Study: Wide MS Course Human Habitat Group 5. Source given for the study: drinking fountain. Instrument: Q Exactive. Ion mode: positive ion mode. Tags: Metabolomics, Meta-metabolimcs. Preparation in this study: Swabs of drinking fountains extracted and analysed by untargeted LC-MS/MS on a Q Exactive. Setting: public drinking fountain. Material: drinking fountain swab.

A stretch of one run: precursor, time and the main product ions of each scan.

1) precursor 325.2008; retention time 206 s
over 25%	81.070,83.051,93.070,95.050,95.086,97.065,99.044,99.081,107.087,109.066,109.101,119.086,123.081,125.096,127.075,127.112,133.101,137.060,137.096,149.096,151.112,153.093,163.112,183.102,267.159,273.153,289.179,325.204

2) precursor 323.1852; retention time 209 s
over 25%	93.070,95.086,99.044,107.086,109.065,123.081,135.082,153.091,323.188
up to 25%	81.071,83.050,86.098,91.055,95.050,97.066,99.081,109.101,111.082,119.087,121.065,121.101,125.060,125.098,133.101,137.096,149.096,289.184,305.179

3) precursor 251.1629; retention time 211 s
over 25%	251.162
up to 25%	81.070,85.065,93.070,95.051,95.087,99.046,105.071,107.086,109.066,109.103,111.082,119.087,121.101,123.080,125.096,131.086,133.101,135.080,145.101,147.117,149.096,151.112,157.101,175.112,191.143,233.153,247.086

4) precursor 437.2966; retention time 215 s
over 25%	437.292
up to 25%	81.071,85.066,93.071,95.050,95.086,99.044,105.071,107.086,109.065,111.081,119.085,121.102,123.042,123.081,125.061,125.096,127.077,133.102,135.082,137.097,149.025,149.097,153.091,165.093,195.062,379.212,419.284

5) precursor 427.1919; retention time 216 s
over 25%	81.071,83.050,85.065,89.061,93.070,95.049,95.087,97.065,99.044,105.070,107.086,109.065,109.102,111.081,119.086,121.103,123.044,123.081,125.060,125.096,127.077,133.103,149.096,151.039,165.093,183.101,247.136,275.128

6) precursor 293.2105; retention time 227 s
over 25%	81.070,93.070,95.050,95.086,97.065,99.044,99.081,105.070,107.086,109.065,109.101,111.081,119.086,121.101,123.081,125.060,125.096,127.112,133.101,137.096,147.117,149.096,151.112,163.114,209.120,251.106,275.205,277.220

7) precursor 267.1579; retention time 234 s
over 25%	267.156
up to 25%	81.070,85.066,93.070,95.050,95.086,97.065,99.046,99.081,105.070,107.086,109.065,109.103,111.081,119.086,121.101,123.081,125.096,133.101,149.096,151.112,183.101,191.107,207.140,209.117,231.139,233.154,249.148

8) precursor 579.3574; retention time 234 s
over 25%	579.353
up to 25%	81.071,89.060,93.071,95.050,95.087,97.066,99.045,107.087,109.066,109.102,123.082,125.096,133.086,137.061,141.093,149.098,167.070,181.052,191.073,227.130,363.219,379.214,419.248,437.259,463.266,521.308,561.349

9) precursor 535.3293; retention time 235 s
over 25%	535.327
up to 25%	81.070,95.050,95.086,97.066,99.044,105.071,107.086,109.065,109.102,119.086,123.081,125.096,137.060,149.097,153.092,165.090,167.070,227.126,249.147,251.125,309.167,335.183,379.210,419.246,477.289,517.318,519.336

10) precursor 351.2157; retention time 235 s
over 25%	351.220
up to 25%	81.070,83.086,85.065,89.060,93.070,95.050,95.086,97.102,99.044,107.086,109.065,109.101,111.081,119.086,121.103,123.081,125.096,133.086,135.080,145.086,145.103,153.091,165.091,167.107,195.125,209.117,333.211

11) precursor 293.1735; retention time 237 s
over 25%	81.070,95.086,99.046,99.081,107.086,275.205,293.177
up to 25%	93.070,95.050,105.070,109.065,109.103,119.086,121.101,123.081,125.060,125.098,133.101,135.081,137.096,147.119,149.096,151.112,155.107,159.117,163.112,235.133,275.168

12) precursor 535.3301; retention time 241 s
over 25%	535.329
up to 25%	89.061,93.070,95.049,95.086,97.102,99.044,107.086,109.065,109.101,111.081,121.101,123.081,125.096,133.102,137.059,149.096,165.092,227.127,251.125,291.155,309.167,335.183,393.228,419.244,477.286,517.318,519.334

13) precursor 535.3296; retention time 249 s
over 25%	535.329
up to 25%	81.070,83.086,89.061,93.070,95.050,95.086,97.066,99.045,107.086,109.065,109.101,111.081,123.080,125.096,137.061,137.097,149.096,184.073,227.126,309.168,333.207,335.186,379.213,393.227,419.242,477.285,517.320

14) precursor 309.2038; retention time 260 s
over 25%	81.070,93.070,95.086,99.044,99.081,105.070,107.049,107.086,109.065,109.101,119.086,121.101,123.081,125.096,133.065,133.101,137.060,137.096,147.080,149.096,161.059,162.068,193.122,205.122,273.184,275.205,291.194,293.216

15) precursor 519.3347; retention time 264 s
over 25%	519.336
up to 25%	81.070,83.050,89.060,93.070,95.049,95.086,97.065,99.044,104.107,105.071,107.086,109.065,109.101,111.081,119.086,121.102,123.081,125.096,133.102,135.082,145.103,149.096,184.073,227.127,333.171,461.293,501.328

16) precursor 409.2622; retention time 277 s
over 25%	409.258
up to 25%	81.070,83.086,85.065,89.060,93.070,95.050,95.086,97.103,99.045,99.082,107.086,109.065,109.102,111.081,119.086,121.101,123.081,125.096,127.112,133.087,137.098,149.096,169.161,195.125,199.172,205.123,223.133

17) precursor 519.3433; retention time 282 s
over 25%	519.337
up to 25%	81.070,83.050,83.087,89.060,93.071,95.050,95.086,97.066,97.101,99.044,105.071,107.086,109.066,109.101,111.082,119.085,121.101,123.080,125.096,127.076,133.102,135.080,145.102,149.096,184.075,461.292,501.323

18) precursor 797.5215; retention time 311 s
over 25%	797.522
up to 25%	796.533

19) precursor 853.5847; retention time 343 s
over 25%	853.585
up to 25%	89.060

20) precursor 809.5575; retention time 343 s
over 25%	809.559
up to 25%	89.060,184.073

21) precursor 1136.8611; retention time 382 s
over 25%	115.113,117.093,173.156
up to 25%	87.045,89.061,97.102,99.082,101.096,115.070,115.077,116.116,118.095,135.103,157.124,159.140,166.004,174.157,175.136,216.022,231.196,260.002,293.275,447.300,447.348,448.357,482.990

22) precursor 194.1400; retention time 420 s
over 25%	83.061,85.076,89.060,97.076,98.072,108.056,109.076,110.072,111.092,112.087,124.087,136.087,138.102,149.082,150.104,151.100,152.120,153.113,177.113,194.143
up to 25%	95.061,122.071,123.068,125.084,135.093,137.109,150.066,153.077

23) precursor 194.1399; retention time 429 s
over 25%	83.061,85.076,97.076,98.072,109.076,110.072,111.092,112.087,122.071,124.087,136.087,138.102,149.082,150.066,150.102,151.097,152.118,153.113,177.113,194.143
up to 25%	89.060,95.061,108.056,123.067,125.083,135.044,153.077,179.131

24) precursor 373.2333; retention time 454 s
over 25%	90.977,327.227,373.237
up to 25%	75.109,75.917,78.920,91.056,282.283,283.264,284.273,306.147,327.192,328.237,349.348

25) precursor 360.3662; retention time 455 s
over 25%	91.055,268.300,360.366
up to 25%	92.058,97.102,119.086,136.112,163.077,184.206,186.222,220.185,269.303,324.362

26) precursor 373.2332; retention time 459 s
over 25%	90.977,327.227
up to 25%	85.940,112.088,118.890,141.056,158.865,209.755,260.815,283.266,327.193,328.231,373.235

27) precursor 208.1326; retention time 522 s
over 25%	84.961,149.060,177.055,184.969,203.938,208.136
up to 25%	93.071,105.071,107.050,107.087,109.066,121.066,121.102,123.082,131.087,133.103,143.999,149.098,150.065,151.041,151.113,163.113,174.988,185.930,186.968,191.073,191.110,192.104

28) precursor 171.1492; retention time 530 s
over 25%	89.072,130.968,148.979,171.152
up to 25%	83.087,87.057,88.954,89.941,97.103,100.114,107.952,111.046,113.965,115.052,122.021,125.098,125.963,131.931,139.041,141.972,147.971,148.020,149.941,149.964,149.980,150.014,165.982,167.974
